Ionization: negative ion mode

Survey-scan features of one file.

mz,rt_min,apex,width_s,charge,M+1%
359.715,3.69,2.5e1,12,-,-
243.848,3.69,2.2e1,5,-,-
247.925,3.69,1.8e1,10,-,-
145.890,3.71,1.6e1,12,-,-
246.848,3.72,2.5e1,5,-,-
244.846,3.74,2.4e1,5,-,-
163.884,3.77,2.2e1,32,-,-
202.881,3.83,1.9e1,7,-,-
184.883,3.84,1.6e1,10,-,-
342.838,3.86,1.5e1,5,-,-
143.892,3.88,2.6e1,44,-,-
148.892,3.88,1.6e1,14,-,-
429.786,3.89,1.7e1,9,-,-
140.893,3.91,2.8e1,36,-,-
542.707,3.91,1.4e1,7,-,-
116.923,3.93,1.2e1,19,-,-
237.860,3.93,1.2e1,8,-,-
236.860,3.95,1.9e1,8,-,-
299.777,3.96,2.2e1,10,-,-
158.927,3.96,1.0e1,11,-,-
496.711,3.98,1.9e1,12,-,-
247.926,3.98,1.7e1,9,-,-
529.662,3.98,1.7e1,12,-,-
190.879,4.00,1.9e1,6,-,-
145.893,4.00,1.8e1,15,-,-
362.704,4.01,2.8e1,7,-,-
390.776,4.01,1.2e1,9,-,-
218.820,4.03,2.2e1,16,-,-
238.856,4.05,2.5e1,10,-,-
244.845,4.06,2.8e1,12,-,-
102.934,4.06,1.5e1,7,-,-
216.815,4.08,1.7e1,10,-,-
142.890,4.10,2.2e1,18,-,-
163.883,4.10,2.0e1,21,-,-
357.704,4.10,1.4e1,12,-,-
507.593,4.10,1.3e1,7,-,-
559.617,4.10,1.0e1,9,-,-
270.854,4.12,2.1e1,28,-,-
320.738,4.12,2.0e1,8,-,-
657.144,4.12,1.8e1,4,-,-
166.884,4.12,1.7e1,35,-,-
1359.312,4.13,2.7e1,6,-,-
190.884,4.13,2.7e1,9,-,-
567.610,4.13,1.3e1,7,-,-
218.822,4.15,1.9e1,9,-,-
508.597,4.15,1.6e1,10,-,-
202.885,4.17,2.4e1,18,-,-
244.853,4.18,2.1e1,8,-,-
309.771,4.18,1.9e1,11,-,-
445.665,4.18,1.9e1,14,-,-
429.778,4.22,1.7e1,7,-,-
370.723,4.22,1.6e1,7,-,-
242.852,4.23,2.9e1,9,-,-
677.085,4.23,2.7e1,4,-,-
243.847,4.25,1.7e1,11,-,-
401.791,4.29,2.0e1,7,-,-
870.943,4.30,2.2e1,5,-,-
825.220,4.32,2.9e1,11,-,-
184.885,4.32,1.7e1,28,-,-
217.819,4.34,1.6e1,14,-,-
220.824,4.35,1.9e1,11,-,-
447.647,4.35,1.4e1,6,-,-
527.674,4.37,2.7e1,19,-,-
360.705,4.37,2.5e1,12,-,-
296.787,4.37,2.0e1,8,-,-
236.856,4.37,1.5e1,9,-,-
678.586,4.37,1.1e1,6,-,-
143.894,4.40,2.8e1,16,-,-
324.743,4.40,1.8e1,10,-,-
104.922,4.40,8.2e0,10,-,-
142.892,4.42,2.2e1,7,-,-
365.702,4.44,2.6e1,8,-,-
190.881,4.44,2.4e1,17,-,-
396.809,4.46,9.1e0,7,-,-
445.678,4.49,2.0e1,11,-,-
368.711,4.49,1.8e1,10,-,-
220.821,4.51,2.1e1,8,-,-
101.962,4.52,2.0e1,33,-,-
242.851,4.54,2.6e1,4,-,-
361.713,4.54,1.9e1,10,-,-
429.789,4.56,2.0e1,13,-,-
142.892,4.56,1.8e1,14,-,-
245.850,4.59,1.4e1,13,-,-
256.825,4.61,1.3e1,8,-,-
145.891,4.63,2.2e1,24,-,-
220.819,4.66,2.5e1,6,-,-
270.849,4.66,2.3e1,7,-,-
299.776,4.68,2.8e1,33,-,-
218.825,4.68,2.0e1,8,-,-
322.743,4.68,1.5e1,8,-,-
360.704,4.69,2.8e1,8,-,-
554.603,4.69,1.0e1,7,-,-
204.881,4.69,9.3e0,7,-,-
246.927,4.71,2.8e1,9,-,-
142.888,4.71,2.0e1,11,-,-
163.885,4.71,1.5e1,10,-,-
356.718,4.73,1.8e1,8,-,-
202.885,4.74,2.8e1,31,-,-
320.751,4.74,1.6e1,10,-,-
247.925,4.74,1.5e1,7,-,-
296.787,4.76,2.3e1,12,-,-
217.817,4.76,1.7e1,9,-,-
239.862,4.78,1.7e1,5,-,-
137.003,4.80,2.7e1,33,-,-
148.899,4.80,1.9e1,12,-,-
116.924,4.81,1.9e1,27,-,-
188.879,4.86,2.8e1,14,-,-
184.880,4.88,2.5e1,10,-,-
555.904,4.88,2.3e1,7,-,-
192.882,4.88,2.0e1,16,-,-
238.858,4.90,2.7e1,26,-,-
137.004,4.90,2.2e1,17,-,-
362.715,4.97,2.6e1,6,-,-
260.809,5.00,1.5e1,10,-,-
299.781,5.02,2.4e1,5,-,-
296.783,5.02,2.4e1,12,-,-
401.789,5.03,2.2e1,13,-,-
148.898,5.03,2.0e1,10,-,-
410.742,5.03,1.5e1,13,-,-
143.892,5.05,2.9e1,28,-,-
494.717,5.05,1.8e1,13,-,-
102.929,5.05,1.7e1,7,-,-
502.595,5.05,1.3e1,8,-,-
192.879,5.05,1.2e1,8,-,-
429.789,5.07,2.3e1,12,-,-
638.587,5.07,1.7e1,10,-,-
340.849,5.08,1.8e1,10,-,-
184.884,5.08,1.5e1,8,-,-
319.743,5.08,1.4e1,8,-,-
242.853,5.10,2.5e1,10,-,-
418.775,5.10,2.3e1,19,-,-
166.883,5.10,2.0e1,12,-,-
262.816,5.10,1.7e1,10,-,-
362.711,5.12,2.9e1,6,-,-
270.855,5.12,2.8e1,5,-,-
190.882,5.12,2.6e1,20,-,-
143.889,5.12,2.4e1,5,-,-
216.821,5.12,1.9e1,10,-,-
321.737,5.12,1.4e1,7,-,-
360.711,5.14,2.9e1,12,-,-
247.927,5.14,2.5e1,17,-,-
370.722,5.14,2.0e1,13,-,-
243.849,5.14,1.9e1,6,-,-
102.961,5.14,1.2e1,7,-,-
363.705,5.15,3.0e1,8,-,-
320.744,5.15,1.5e1,5,-,-
239.860,5.15,1.4e1,6,-,-
577.128,5.17,2.5e1,9,-,-
104.924,5.17,9.1e0,8,-,-
190.879,5.19,2.3e1,7,-,-
309.773,5.19,2.0e1,8,-,-
505.604,5.19,1.5e1,9,-,-
457.763,5.19,1.4e1,9,-,-
367.717,5.19,1.4e1,8,-,-
246.847,5.20,2.7e1,23,-,-
369.713,5.20,1.7e1,13,-,-
454.678,5.20,1.5e1,7,-,-
180.857,5.20,9.1e0,8,-,-
148.893,5.22,2.3e1,12,-,-
402.695,5.22,1.4e1,15,-,-
319.744,5.24,2.1e1,7,-,-
163.883,5.24,1.9e1,23,-,-
142.890,5.24,1.7e1,13,-,-
180.935,5.24,1.2e1,9,-,-
143.893,5.27,3.0e1,26,-,-
137.004,5.29,2.3e1,8,-,-
296.784,5.29,2.2e1,14,-,-
314.763,5.29,1.8e1,12,-,-
100.929,5.31,1.0e1,12,-,-
184.878,5.32,2.2e1,15,-,-
514.611,5.32,8.3e0,7,-,-
444.700,5.34,2.0e1,11,-,-
326.754,5.34,1.3e1,10,-,-
634.530,5.34,9.1e0,10,-,-
137.001,5.36,2.6e1,14,-,-
218.819,5.36,2.0e1,14,-,-
299.779,5.37,2.8e1,21,-,-
401.789,5.37,2.3e1,10,-,-
532.691,5.37,1.8e1,10,-,-
101.962,5.37,1.7e1,34,-,-
214.819,5.37,1.7e1,7,-,-
440.661,5.37,1.6e1,6,-,-
174.893,5.37,1.1e1,7,-,-
336.775,5.37,1.0e1,11,-,-
472.700,5.37,8.1e0,10,-,-
713.224,5.39,2.8e1,6,-,-
528.689,5.39,1.1e1,8,-,-
206.873,5.39,9.1e0,11,-,-
242.854,5.41,3.0e1,7,-,-
223.053,5.41,2.5e1,5,-,-
246.925,5.41,2.4e1,16,-,-
443.684,5.42,1.8e1,8,-,-
237.857,5.42,1.2e1,7,-,-
530.677,5.42,1.0e1,8,-,-
448.686,5.44,2.2e1,7,-,-
340.847,5.44,2.2e1,10,-,-
322.736,5.44,1.7e1,12,-,-
316.851,5.44,1.3e1,10,-,-
358.709,5.46,2.0e1,8,-,-
496.713,5.46,2.0e1,10,-,-
430.771,5.48,1.6e1,7,-,-
102.964,5.48,1.0e1,12,-,-
316.757,5.49,1.8e1,13,-,-
145.889,5.49,1.5e1,11,-,-
320.737,5.49,1.5e1,7,-,-
378.693,5.49,1.2e1,9,-,-
174.856,5.49,1.1e1,7,-,-
238.857,5.51,2.8e1,12,-,-
459.745,5.51,1.8e1,6,-,-
247.929,5.53,2.1e1,12,-,-
375.697,5.53,1.5e1,12,-,-
387.761,5.53,1.1e1,9,-,-
255.824,5.53,9.1e0,9,-,-
174.891,5.54,1.4e1,10,-,-
102.927,5.54,1.2e1,13,-,-
321.744,5.54,1.1e1,9,-,-
309.771,5.56,2.9e1,14,-,-
360.715,5.56,2.6e1,6,-,-
435.658,5.56,8.1e0,10,-,-
180.932,5.58,1.6e1,15,-,-
257.817,5.58,1.4e1,9,-,-
528.669,5.58,1.1e1,8,-,-
344.839,5.59,2.3e1,6,-,-
538.680,5.61,1.6e1,9,-,-
187.883,5.61,1.5e1,11,-,-
192.882,5.61,1.2e1,6,-,-
148.895,5.63,2.5e1,36,-,-
429.789,5.63,2.4e1,7,-,-
296.785,5.63,2.1e1,20,-,-
340.841,5.63,2.1e1,7,-,-
188.877,5.63,1.8e1,19,-,-
448.671,5.65,1.8e1,6,-,-
431.770,5.65,9.3e0,8,-,-
236.854,5.66,1.7e1,13,-,-
402.690,5.66,1.7e1,12,-,-
401.791,5.68,2.1e1,19,-,-
184.888,5.68,2.0e1,7,-,-
102.964,5.68,1.3e1,7,-,-
632.612,5.70,1.7e1,7,-,-
342.844,5.71,2.2e1,23,-,-
243.856,5.71,1.8e1,7,-,-
216.818,5.71,1.4e1,5,-,-
247.932,5.71,1.1e1,12,-,-
238.864,5.73,2.1e1,8,-,-
592.620,5.73,2.1e1,7,-,-
234.870,5.73,1.3e1,9,-,-
163.885,5.75,2.5e1,9,-,-
270.854,5.75,2.5e1,8,-,-
188.881,5.75,1.8e1,9,-,-
189.878,5.75,1.2e1,10,-,-
123.962,5.75,8.1e0,10,-,-
143.891,5.76,2.6e1,17,-,-
166.881,5.76,2.1e1,16,-,-
340.846,5.80,2.7e1,23,-,-
102.931,5.80,2.4e1,15,-,-
145.893,5.80,2.2e1,57,-,-
218.818,5.80,2.0e1,8,-,-
605.602,5.80,1.6e1,10,-,-
448.665,5.82,1.9e1,7,-,-
236.860,5.82,1.9e1,11,-,-
216.815,5.83,1.6e1,6,-,-
447.654,5.83,1.5e1,14,-,-
450.664,5.85,1.9e1,15,-,-
187.885,5.85,1.9e1,13,-,-
527.695,5.85,1.6e1,8,-,-
292.779,5.85,1.4e1,13,-,-
406.697,5.85,1.2e1,19,-,-
217.818,5.87,1.5e1,13,-,-
184.886,5.87,1.4e1,9,-,-
246.925,5.88,2.3e1,7,-,-
418.775,5.90,2.4e1,9,-,-
420.776,5.90,1.2e1,7,-,-
309.779,5.92,2.0e1,11,-,-
312.776,5.92,1.7e1,10,-,-
218.823,5.93,2.8e1,23,-,-
242.858,5.93,2.6e1,8,-,-
238.860,5.93,2.2e1,17,-,-
237.858,5.93,1.5e1,12,-,-
364.717,5.95,2.8e1,11,-,-
693.088,5.95,1.8e1,12,-,-
363.701,5.97,2.7e1,8,-,-
442.701,5.97,1.4e1,8,-,-
220.818,6.00,2.8e1,20,-,-
296.782,6.00,2.0e1,9,-,-
188.877,6.00,1.7e1,10,-,-
365.716,6.02,2.6e1,6,-,-
446.654,6.02,2.1e1,11,-,-
204.884,6.02,1.4e1,11,-,-
386.739,6.02,1.2e1,7,-,-
115.913,6.02,1.2e1,9,-,-
401.792,6.05,2.1e1,8,-,-
238.858,6.05,1.7e1,7,-,-
186.880,6.05,1.2e1,31,-,-
145.891,6.07,2.5e1,22,-,-
257.822,6.07,1.2e1,8,-,-
184.883,6.09,1.7e1,15,-,-
239.860,6.09,1.4e1,12,-,-
345.845,6.09,8.1e0,10,-,-
190.880,6.10,2.9e1,71,-,-
243.851,6.10,2.6e1,29,-,-
360.710,6.10,2.4e1,4,-,-
123.962,6.10,1.1e1,8,-,-
188.882,6.12,2.1e1,14,-,-
242.847,6.14,2.7e1,10,-,-
222.819,6.14,2.5e1,11,-,-
448.657,6.14,1.9e1,7,-,-
217.820,6.14,1.7e1,20,-,-
449.674,6.14,1.6e1,8,-,-
241.857,6.14,9.1e0,6,-,-
192.880,6.16,1.6e1,10,-,-
322.749,6.17,1.9e1,12,-,-
637.585,6.17,1.4e1,13,-,-
670.546,6.17,1.4e1,7,-,-
100.928,6.17,1.3e1,9,-,-
366.718,6.19,2.4e1,7,-,-
488.657,6.21,1.3e1,11,-,-
453.659,6.21,1.3e1,7,-,-
340.837,6.22,2.3e1,7,-,-
166.888,6.22,2.0e1,9,-,-
242.854,6.24,2.8e1,12,-,-
519.295,6.24,1.3e1,12,-,-
180.933,6.24,1.2e1,16,-,-
246.847,6.26,2.7e1,10,-,-
365.709,6.26,2.6e1,12,-,-
247.928,6.26,2.0e1,10,-,-
504.710,6.26,1.0e1,9,-,-
248.848,6.26,9.1e0,10,-,-
220.819,6.27,2.5e1,7,-,-
102.928,6.27,2.0e1,14,-,-
566.687,6.27,1.4e1,8,-,-
219.819,6.27,1.4e1,10,-,-
145.895,6.29,2.4e1,11,-,-
142.889,6.29,2.4e1,81,-,-
359.711,6.29,1.9e1,8,-,-
262.812,6.29,1.7e1,16,-,-
184.877,6.29,1.4e1,6,-,-
344.843,6.31,2.3e1,16,-,-
454.660,6.31,1.2e1,10,-,-
362.702,6.33,2.2e1,11,-,-
246.930,6.33,2.0e1,9,-,-
178.844,6.33,1.3e1,7,-,-
596.551,6.34,9.5e0,9,-,-
188.878,6.36,1.8e1,4,-,-
258.818,6.36,1.7e1,27,-,-
377.700,6.36,1.7e1,6,-,-
585.557,6.36,9.1e0,11,-,-
298.782,6.38,2.8e1,12,-,-
448.662,6.38,1.9e1,9,-,-
236.863,6.38,1.8e1,10,-,-
184.884,6.38,1.4e1,7,-,-
356.717,6.38,1.4e1,4,-,-
393.808,6.38,1.3e1,15,-,-
340.843,6.39,2.3e1,9,-,-
234.865,6.39,1.8e1,6,-,-
486.657,6.39,1.1e1,5,-,-
244.850,6.41,2.5e1,6,-,-
166.884,6.41,2.0e1,23,-,-
367.711,6.41,2.0e1,6,-,-
342.837,6.41,1.9e1,6,-,-
102.962,6.41,1.4e1,14,-,-
651.624,6.41,1.3e1,10,-,-
506.591,6.41,1.3e1,6,-,-
344.849,6.43,3.0e1,7,-,-
238.858,6.43,2.4e1,21,-,-
566.667,6.43,1.7e1,4,-,-
402.714,6.43,1.6e1,7,-,-
233.807,6.44,1.2e1,10,-,-
202.887,6.46,2.6e1,10,-,-
246.929,6.46,2.3e1,18,-,-
527.680,6.46,2.1e1,10,-,-
250.934,6.48,2.7e1,21,-,-
448.647,6.48,2.0e1,10,-,-
243.803,6.48,1.2e1,14,-,-
176.851,6.50,1.4e1,17,-,-
248.928,6.51,2.9e1,63,-,-
493.704,6.51,1.3e1,11,-,-
231.805,6.51,9.1e0,9,-,-
536.575,6.51,8.1e0,8,-,-
446.671,6.53,2.1e1,12,-,-
401.793,6.53,2.0e1,5,-,-
358.718,6.53,1.4e1,11,-,-
340.838,6.55,2.8e1,6,-,-
429.784,6.55,2.6e1,64,-,-
115.916,6.55,1.6e1,32,-,-
475.788,6.55,8.6e0,10,-,-
148.896,6.56,2.7e1,50,-,-
137.003,6.56,2.3e1,15,-,-
245.846,6.56,1.7e1,9,-,-
453.656,6.56,1.4e1,6,-,-
247.926,6.56,1.3e1,9,-,-
174.857,6.56,1.2e1,9,-,-
202.884,6.58,2.9e1,5,-,-
101.964,6.58,2.1e1,11,-,-
370.713,6.58,2.0e1,8,-,-
418.784,6.58,1.9e1,13,-,-
245.807,6.58,1.4e1,10,-,-
217.814,6.60,1.8e1,11,-,-
539.674,6.60,1.5e1,10,-,-
504.702,6.60,1.2e1,12,-,-
243.848,6.61,2.1e1,9,-,-
